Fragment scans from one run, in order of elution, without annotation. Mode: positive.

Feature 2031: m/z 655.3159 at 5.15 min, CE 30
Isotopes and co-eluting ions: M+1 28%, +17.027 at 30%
pk 83.0497 71
pk 88.9605 26
pk 181.0257 41
pk 226.9950 28
pk 307.8044 31
pk 310.9697 31
pk 313.1213 51
pk 342.7744 28
pk 373.4414 27
pk 440.3249 31
pk 463.7918 32
pk 543.1880 100

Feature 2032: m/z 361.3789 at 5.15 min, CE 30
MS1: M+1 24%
pk 72.0250 9
pk 80.9486 10
pk 98.9565 9
pk 104.9928 30
pk 111.0252 9
pk 132.1382 100
pk 172.9853 10
pk 230.2473 28
pk 274.8142 9
pk 320.8214 12

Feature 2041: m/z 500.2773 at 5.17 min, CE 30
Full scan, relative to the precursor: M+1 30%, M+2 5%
pk 55.9649 47
pk 59.0612 60
pk 88.9308 58
pk 89.0605 100
pk 121.0653 73
pk 133.0870 62
pk 157.1331 53
pk 173.1325 65
pk 287.8567 63
pk 300.9517 65
pk 380.9464 60
pk 420.1387 55

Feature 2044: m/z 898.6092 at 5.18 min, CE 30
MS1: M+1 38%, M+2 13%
pk 89.0603 100
pk 177.8296 39
pk 177.9380 36
pk 221.9306 39
pk 532.1807 38

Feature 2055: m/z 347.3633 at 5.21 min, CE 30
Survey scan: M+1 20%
pk 58.0662 4
pk 104.9923 3
pk 118.0860 3
pk 118.1229 100
pk 119.1265 6
pk 230.2480 55
pk 231.2508 10
pk 264.9307 3

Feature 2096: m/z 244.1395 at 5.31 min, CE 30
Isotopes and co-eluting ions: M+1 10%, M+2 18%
pk 98.9759 71
pk 101.0089 41
pk 104.9927 12
pk 114.9836 10
pk 116.9864 38
pk 119.0194 100
pk 120.0203 13
pk 121.0166 12
pk 137.0297 30
pk 142.0349 53
pk 160.0457 77
pk 161.0398 13
pk 161.0652 67
pk 162.0434 12
pk 163.0631 19
pk 177.9815 15
pk 178.0555 16
pk 179.0763 31

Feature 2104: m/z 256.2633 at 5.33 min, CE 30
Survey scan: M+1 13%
pk 80.9489 21
pk 83.0765 21
pk 90.9960 22
pk 92.0785 51
pk 98.9757 100
pk 116.9861 43
pk 134.9971 23
pk 158.0123 66
pk 169.8159 23
pk 175.9851 89
pk 176.0232 81
pk 176.9829 30
pk 194.9929 40
pk 256.2627 56

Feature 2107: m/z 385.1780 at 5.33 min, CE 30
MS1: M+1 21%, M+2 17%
pk 85.0288 99
pk 89.0604 100
pk 92.0757 54
pk 111.9686 52
pk 120.8881 51
pk 124.1261 53
pk 195.7758 51
pk 218.8775 62
pk 383.3315 70

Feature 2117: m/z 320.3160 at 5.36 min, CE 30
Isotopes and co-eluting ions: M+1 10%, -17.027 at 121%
pk 71.0864 58
pk 87.9223 33
pk 89.0604 100
pk 92.0785 97
pk 104.0221 31
pk 104.9926 87
pk 107.0708 77
pk 285.3021 35
pk 292.2019 45

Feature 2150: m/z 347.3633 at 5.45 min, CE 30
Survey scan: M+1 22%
pk 56.9764 3
pk 58.0660 3
pk 76.0764 4
pk 89.0600 4
pk 118.0864 3
pk 118.1229 100
pk 119.1263 9
pk 130.1047 2
pk 179.8846 3
pk 210.0159 3
pk 224.1070 3
pk 230.2479 71
pk 231.2508 13

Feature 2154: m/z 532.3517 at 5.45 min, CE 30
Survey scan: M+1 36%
pk 67.9148 34
pk 71.0864 40
pk 85.9113 27
pk 87.9660 27
pk 88.1124 44
pk 89.0603 100
pk 92.0778 99
pk 102.1284 30
pk 114.1138 27
pk 133.0855 66
pk 276.7033 33
pk 320.2032 30

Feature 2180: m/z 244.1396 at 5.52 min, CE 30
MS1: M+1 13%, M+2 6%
pk 98.9758 83
pk 101.0087 45
pk 103.0062 10
pk 104.9930 17
pk 116.9860 27
pk 119.0192 100
pk 120.0201 20
pk 121.0168 9
pk 128.9535 11
pk 137.0293 29
pk 142.0349 65
pk 144.0318 14
pk 160.0457 54
pk 161.0659 82
pk 162.0428 11
pk 162.0676 15
pk 163.0635 14
pk 178.1885 10
pk 179.0759 28
pk 180.0782 11
pk 202.9039 11
pk 226.1780 11

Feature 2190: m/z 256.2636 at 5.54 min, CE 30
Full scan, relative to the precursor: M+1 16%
pk 55.9488 17
pk 57.9198 17
pk 66.0516 17
pk 71.0862 18
pk 92.0758 33
pk 98.9759 94
pk 116.9721 47
pk 116.9865 35
pk 125.0893 19
pk 158.0124 56
pk 175.9854 61
pk 176.0222 100
pk 193.9967 26
pk 194.9934 48
pk 256.2625 54

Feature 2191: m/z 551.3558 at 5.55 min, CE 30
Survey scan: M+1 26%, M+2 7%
pk 167.9230 19
pk 178.8233 18
pk 295.0078 24
pk 367.6603 27
pk 484.5543 22
pk 492.2857 23
pk 499.0542 22
pk 551.3524 100

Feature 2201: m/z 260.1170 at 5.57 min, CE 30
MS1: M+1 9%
pk 92.0777 6
pk 98.9758 100
pk 104.9928 6
pk 114.9831 9
pk 116.9862 45
pk 132.1384 17
pk 134.9967 13
pk 135.9566 5
pk 140.0016 12
pk 158.0123 18
pk 158.9724 14
pk 159.0075 4
pk 159.0332 4
pk 160.0455 24
pk 161.0658 5
pk 175.9855 8
pk 176.0228 10
pk 176.9830 21
pk 177.0191 4
pk 177.0433 11
pk 177.9811 4
pk 178.0569 6

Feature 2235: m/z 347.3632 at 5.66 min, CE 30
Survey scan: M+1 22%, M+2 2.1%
pk 58.0660 6
pk 92.0761 10
pk 118.1229 100
pk 119.1265 8
pk 230.2479 52
pk 231.2504 6
pk 293.8432 4

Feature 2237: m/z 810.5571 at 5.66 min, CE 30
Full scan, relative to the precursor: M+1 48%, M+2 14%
pk 64.0545 53
pk 89.0605 100
pk 92.0779 94
pk 328.7270 70
pk 366.8774 61
pk 617.6880 70

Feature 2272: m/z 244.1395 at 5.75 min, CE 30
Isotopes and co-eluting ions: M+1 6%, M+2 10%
pk 98.9757 75
pk 101.0088 31
pk 102.9689 10
pk 104.9926 14
pk 105.8538 8
pk 116.9861 32
pk 119.0192 100
pk 120.0198 14
pk 121.0170 12
pk 137.0291 25
pk 142.0352 56
pk 143.0367 10
pk 144.0325 18
pk 158.1148 8
pk 160.0456 53
pk 161.0412 11
pk 161.0657 54
pk 162.0429 10
pk 162.0674 16
pk 177.9809 10
pk 179.0763 20
pk 181.0366 10

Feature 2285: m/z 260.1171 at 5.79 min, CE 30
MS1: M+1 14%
pk 98.9759 100
pk 104.9924 4
pk 114.9831 10
pk 116.9862 54
pk 119.0192 4
pk 132.1384 14
pk 134.9965 15
pk 135.9566 3
pk 140.0019 6
pk 142.0350 8
pk 153.9663 4
pk 158.0125 22
pk 158.9726 16
pk 159.0078 4
pk 159.0329 5
pk 160.0452 25
pk 175.9839 6
pk 176.0228 11
pk 176.9831 23
pk 177.0186 4
pk 177.0430 9
pk 177.9802 4

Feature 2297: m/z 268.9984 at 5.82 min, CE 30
pk 57.0709 15
pk 58.0661 12
pk 75.9420 10
pk 95.0861 26
pk 98.9846 100
pk 104.9928 80
pk 128.9531 18
pk 154.8692 12
pk 230.2480 24

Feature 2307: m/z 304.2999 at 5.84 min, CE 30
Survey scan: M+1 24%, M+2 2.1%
pk 58.0660 10
pk 91.0548 43
pk 92.0795 14
pk 128.9537 9
pk 129.9307 6
pk 133.1558 7
pk 212.2374 29
pk 224.2273 7
pk 240.2327 16
pk 302.3051 28
pk 304.2993 100

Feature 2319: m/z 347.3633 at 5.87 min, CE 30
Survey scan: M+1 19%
pk 68.9109 5
pk 92.0751 7
pk 92.0797 10
pk 104.9925 8
pk 118.1229 100
pk 119.1261 10
pk 230.2480 65
pk 231.2511 13
pk 311.2809 8

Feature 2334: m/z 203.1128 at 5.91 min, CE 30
pk 57.0708 28
pk 98.9757 83
pk 99.9797 13
pk 101.0087 21
pk 114.9827 40
pk 116.9861 32
pk 118.9675 39
pk 119.0193 49
pk 133.9909 23
pk 134.9969 15
pk 135.9561 19
pk 137.0295 14
pk 141.1022 27
pk 142.0355 28
pk 149.0232 100
pk 153.9671 21
pk 158.9725 32
pk 160.0454 45
pk 161.0397 13
pk 176.9830 63
pk 177.9804 58
pk 201.1608 13

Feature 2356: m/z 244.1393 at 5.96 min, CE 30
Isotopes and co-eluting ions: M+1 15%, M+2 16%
pk 69.0709 10
pk 98.9760 95
pk 101.0089 31
pk 104.9929 20
pk 116.9861 33
pk 118.9270 8
pk 119.0193 100
pk 121.0171 13
pk 134.9966 21
pk 137.0293 27
pk 140.0014 20
pk 142.0353 65
pk 144.0325 10
pk 158.0133 17
pk 160.0455 53
pk 161.0400 10
pk 161.0658 76
pk 163.0630 17
pk 177.9811 12
pk 178.0556 18
pk 179.0766 27
pk 225.2596 9

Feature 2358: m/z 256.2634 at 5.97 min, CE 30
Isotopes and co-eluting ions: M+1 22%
pk 57.0709 26
pk 80.9484 31
pk 92.0756 36
pk 95.0862 28
pk 98.9759 100
pk 111.1184 20
pk 116.9860 49
pk 136.8592 25
pk 157.9752 27
pk 158.0128 57
pk 175.9848 99
pk 176.0235 71
pk 194.0331 33
pk 194.9942 40
pk 256.2628 64

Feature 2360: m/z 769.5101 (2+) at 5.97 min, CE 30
pk 133.0858 56
pk 283.2639 100
pk 545.3707 29
pk 1332.4016 31

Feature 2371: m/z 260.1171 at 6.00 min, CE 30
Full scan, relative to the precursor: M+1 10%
pk 98.9758 100
pk 104.9929 7
pk 114.9830 9
pk 116.9863 41
pk 119.0190 6
pk 132.1385 26
pk 134.9964 13
pk 135.0329 6
pk 135.9570 6
pk 140.0017 9
pk 153.9670 5
pk 158.0126 14
pk 158.9725 11
pk 160.0454 19
pk 161.0659 6
pk 175.9851 8
pk 176.0233 8
pk 176.9827 26
pk 177.0434 11
pk 178.0557 6
pk 194.9932 5
pk 258.2800 5

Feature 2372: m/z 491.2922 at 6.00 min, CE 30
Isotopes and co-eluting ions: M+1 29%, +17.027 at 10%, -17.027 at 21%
pk 57.0708 79
pk 59.0611 78
pk 88.1126 61
pk 184.0730 44
pk 258.9734 41
pk 270.8692 39
pk 363.1714 100
pk 461.5260 42

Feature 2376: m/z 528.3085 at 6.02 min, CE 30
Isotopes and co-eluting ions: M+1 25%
pk 57.0707 40
pk 71.0864 30
pk 73.9841 25
pk 85.0664 26
pk 88.0399 100
pk 88.1126 45
pk 89.0603 46
pk 92.0780 46
pk 106.0505 29
pk 155.0105 47
pk 320.8612 30
pk 341.3048 94
pk 342.3110 30
pk 396.8705 27

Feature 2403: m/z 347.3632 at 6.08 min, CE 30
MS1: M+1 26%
pk 54.0276 6
pk 66.0742 7
pk 92.0781 16
pk 104.9931 10
pk 118.1229 100
pk 120.0377 7
pk 160.0179 8
pk 230.2486 56

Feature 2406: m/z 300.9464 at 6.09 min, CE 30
pk 92.0784 33
pk 136.9404 40
pk 140.1175 21
pk 147.8342 19
pk 240.2319 100
pk 252.7816 18

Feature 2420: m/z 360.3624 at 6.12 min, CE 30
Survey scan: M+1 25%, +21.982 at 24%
pk 104.9925 40
pk 132.1383 100
pk 312.9601 31
pk 360.3596 73

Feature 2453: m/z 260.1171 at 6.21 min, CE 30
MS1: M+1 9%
pk 98.9758 100
pk 104.9926 4
pk 114.9830 6
pk 116.9861 46
pk 119.0192 5
pk 132.1384 19
pk 134.9964 10
pk 135.0332 4
pk 135.9563 5
pk 140.0016 9
pk 142.0352 6
pk 158.0121 14
pk 158.9727 14
pk 159.0059 4
pk 159.0324 6
pk 160.0451 17
pk 175.9847 6
pk 176.0227 12
pk 176.9835 27
pk 177.0179 6
pk 177.0432 10
pk 194.9937 5

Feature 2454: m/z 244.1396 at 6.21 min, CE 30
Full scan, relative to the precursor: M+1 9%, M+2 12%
pk 92.0783 20
pk 98.9759 84
pk 101.0089 44
pk 104.9928 23
pk 114.0912 19
pk 116.9865 35
pk 119.0193 100
pk 121.0171 16
pk 128.9540 13
pk 134.9968 13
pk 137.0288 22
pk 141.1290 13
pk 142.0349 89
pk 144.0320 20
pk 160.0455 75
pk 161.0414 21
pk 161.0663 82
pk 162.0430 14
pk 163.0625 14
pk 177.9808 17
pk 179.0760 34
pk 221.1513 13

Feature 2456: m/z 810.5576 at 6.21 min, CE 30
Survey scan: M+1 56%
pk 89.0602 76
pk 133.0857 100
pk 146.1127 73
pk 159.7992 64
pk 185.8741 64
pk 215.1478 69
pk 445.6846 72
pk 689.2603 69
pk 739.8220 75

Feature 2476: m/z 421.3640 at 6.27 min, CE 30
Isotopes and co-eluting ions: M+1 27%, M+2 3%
pk 57.0709 9
pk 59.0613 100
pk 89.0604 15
pk 92.0763 8
pk 171.1381 27
pk 382.7310 8

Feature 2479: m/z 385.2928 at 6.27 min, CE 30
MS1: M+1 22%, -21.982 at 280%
pk 52.9039 17
pk 59.0613 48
pk 77.9532 18
pk 92.0772 32
pk 105.0707 35
pk 112.9233 17
pk 121.9503 17
pk 383.3294 42
pk 385.2907 100

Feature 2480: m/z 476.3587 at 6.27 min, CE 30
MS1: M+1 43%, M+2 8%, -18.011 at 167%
pk 59.0613 72
pk 89.0604 47
pk 159.8102 27
pk 203.0916 29
pk 313.2737 100
pk 387.3331 31
pk 433.2325 58

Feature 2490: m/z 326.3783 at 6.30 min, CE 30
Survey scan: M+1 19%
pk 59.0612 9
pk 68.9339 7
pk 92.0765 15
pk 98.9845 13
pk 119.0082 7
pk 128.9535 10
pk 164.9200 10
pk 268.2633 14
pk 326.3777 100

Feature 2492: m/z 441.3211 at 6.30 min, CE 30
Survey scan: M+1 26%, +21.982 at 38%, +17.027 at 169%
pk 59.0612 100
pk 66.0961 55
pk 89.0602 57
pk 121.0408 47
pk 246.2656 51
pk 368.8104 49

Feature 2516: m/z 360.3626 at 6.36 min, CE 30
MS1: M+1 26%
pk 58.0660 20
pk 74.9124 18
pk 119.0856 48
pk 132.1382 100
pk 230.2484 27
pk 360.3615 47

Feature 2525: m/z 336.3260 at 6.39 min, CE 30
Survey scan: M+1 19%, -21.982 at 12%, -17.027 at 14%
pk 54.0423 29
pk 68.0659 33
pk 81.0706 52
pk 89.0602 64
pk 91.0548 43
pk 92.0776 48
pk 95.0862 54
pk 97.1015 53
pk 170.1825 41
pk 198.9100 43
pk 230.2481 44
pk 309.2021 39
pk 333.3340 100
pk 334.3384 52

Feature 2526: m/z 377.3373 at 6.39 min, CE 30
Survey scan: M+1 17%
pk 57.9332 11
pk 59.0612 100
pk 118.1228 29
pk 128.1579 12
pk 152.9503 13
pk 211.8452 12
pk 353.2018 12

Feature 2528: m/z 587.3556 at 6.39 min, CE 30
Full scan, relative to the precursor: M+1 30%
pk 59.0612 56
pk 71.0863 56
pk 75.0447 51
pk 89.0601 100
pk 110.9229 46
pk 133.0861 83
pk 149.8217 40
pk 265.8773 44

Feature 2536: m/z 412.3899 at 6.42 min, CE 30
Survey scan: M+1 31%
pk 59.0613 100
pk 60.9585 7
pk 70.9647 6
pk 71.0865 8
pk 85.1017 7
pk 89.0608 6
pk 92.0789 19
pk 119.0853 8
pk 134.0540 8
pk 155.1604 7
pk 174.0076 8
pk 271.1554 10
pk 316.0862 10
pk 318.8486 7
pk 380.0876 10

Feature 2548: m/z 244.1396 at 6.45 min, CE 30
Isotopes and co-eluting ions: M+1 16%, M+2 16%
pk 56.9697 9
pk 58.0138 9
pk 79.0368 10
pk 98.9758 82
pk 101.0087 25
pk 104.9929 14
pk 116.9864 26
pk 119.0191 100
pk 119.0547 11
pk 121.0163 15
pk 124.0879 10
pk 137.0291 17
pk 142.0352 66
pk 149.0490 11
pk 160.0453 65
pk 161.0402 16
pk 161.0658 68
pk 167.1488 11
pk 172.9056 10
pk 179.0761 33
pk 221.7836 11

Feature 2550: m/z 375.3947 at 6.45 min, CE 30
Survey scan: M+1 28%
pk 50.9387 20
pk 59.0614 59
pk 92.0762 35
pk 118.1229 100
pk 128.9538 22
pk 224.7989 19
pk 258.2792 54

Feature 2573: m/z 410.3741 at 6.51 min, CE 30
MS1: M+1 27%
pk 59.0613 100
pk 68.0927 3
pk 84.0568 4
pk 92.0758 3
pk 163.9870 3
pk 169.1964 4
pk 395.0479 4

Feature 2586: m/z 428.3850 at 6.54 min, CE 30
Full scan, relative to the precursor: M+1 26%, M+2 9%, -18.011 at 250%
pk 59.0613 100
pk 88.1126 11
pk 92.0776 25
pk 235.2450 10
pk 241.0438 10
pk 331.2349 9
pk 393.8047 11

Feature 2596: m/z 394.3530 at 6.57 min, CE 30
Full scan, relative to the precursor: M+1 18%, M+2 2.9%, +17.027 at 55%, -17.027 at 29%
pk 59.0613 37
pk 60.9204 11
pk 68.0886 12
pk 89.0603 100
pk 92.0782 27
pk 133.0858 38
pk 149.0226 16
pk 195.1233 51
pk 363.8819 13

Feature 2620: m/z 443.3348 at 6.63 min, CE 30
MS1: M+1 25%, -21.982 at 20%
pk 59.0613 100
pk 105.9747 14
pk 229.1964 14
pk 323.1088 16
pk 443.3366 89

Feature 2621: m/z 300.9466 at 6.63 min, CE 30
pk 88.9754 12
pk 92.0790 39
pk 101.0199 16
pk 102.0921 18
pk 136.9403 47
pk 155.9347 17
pk 217.9227 16
pk 240.2328 100
pk 241.2353 18
pk 258.2801 20
pk 284.2950 23

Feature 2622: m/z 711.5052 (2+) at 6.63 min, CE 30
pk 100.3460 73
pk 101.5975 86
pk 116.8259 67
pk 118.9250 75
pk 133.0863 90
pk 138.6210 75
pk 161.5408 74
pk 177.1114 93
pk 247.7585 84
pk 271.7636 77
pk 543.8583 86
pk 718.8586 80
pk 809.7161 87
pk 818.6474 86
pk 825.3876 94
pk 887.9103 98
pk 1032.3268 100
pk 1141.6335 94
pk 1155.4565 88

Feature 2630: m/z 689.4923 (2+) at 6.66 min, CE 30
pk 114.4937 32
pk 124.9642 31
pk 133.0858 100
pk 177.1120 38
pk 234.3159 35
pk 281.0772 38
pk 298.3727 37
pk 319.0158 35
pk 325.6808 40
pk 325.8392 40
pk 330.0271 33
pk 487.7780 33
pk 830.3913 41
pk 914.3002 44

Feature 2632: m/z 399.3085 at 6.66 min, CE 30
pk 59.0613 55
pk 71.0862 41
pk 85.1020 26
pk 87.9631 21
pk 136.9402 35
pk 283.2626 59
pk 399.3063 100

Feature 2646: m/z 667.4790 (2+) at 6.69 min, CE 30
pk 111.2840 60
pk 111.3206 71
pk 122.9416 60
pk 133.0861 97
pk 163.7586 62
pk 177.1126 100
pk 186.9539 70
pk 207.0543 59
pk 716.6334 92
pk 1210.9359 71

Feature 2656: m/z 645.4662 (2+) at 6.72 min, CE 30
pk 97.4812 32
pk 122.0449 40
pk 133.0862 100
pk 135.3071 37
pk 136.9402 44
pk 154.2915 36
pk 177.1127 55
pk 302.9445 44
pk 323.9095 38
pk 325.4350 38
pk 1001.3698 42

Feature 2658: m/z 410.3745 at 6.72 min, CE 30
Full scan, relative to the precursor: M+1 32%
pk 59.0614 100
pk 139.9353 9
pk 142.0315 10
pk 360.8911 10

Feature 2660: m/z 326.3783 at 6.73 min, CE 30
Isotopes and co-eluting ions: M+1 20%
pk 59.0613 14
pk 95.0867 15
pk 98.9848 22
pk 104.9926 20
pk 117.9077 13
pk 285.8074 15
pk 326.3779 100

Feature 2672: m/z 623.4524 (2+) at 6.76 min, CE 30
pk 87.0833 30
pk 89.0605 100
pk 133.0859 81
pk 177.1123 32
pk 266.2486 29
pk 400.5893 33
pk 447.5859 34
pk 640.2332 33
pk 864.1559 35
pk 870.6642 34
pk 918.9783 36
pk 948.5131 36
pk 958.4464 33

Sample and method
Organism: Homo sapiens
Mass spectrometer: Thermo Q Exactive Orbitrap
Sample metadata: material: cultured cells; genotype: IFITM3 overexpression; strain: THP1; chromatography: Reversed phase; ACQUITY UPLC HSS T3 (150 x 2.1mm,1.8um); group: THP1 Oe-IFITM3
Dataset: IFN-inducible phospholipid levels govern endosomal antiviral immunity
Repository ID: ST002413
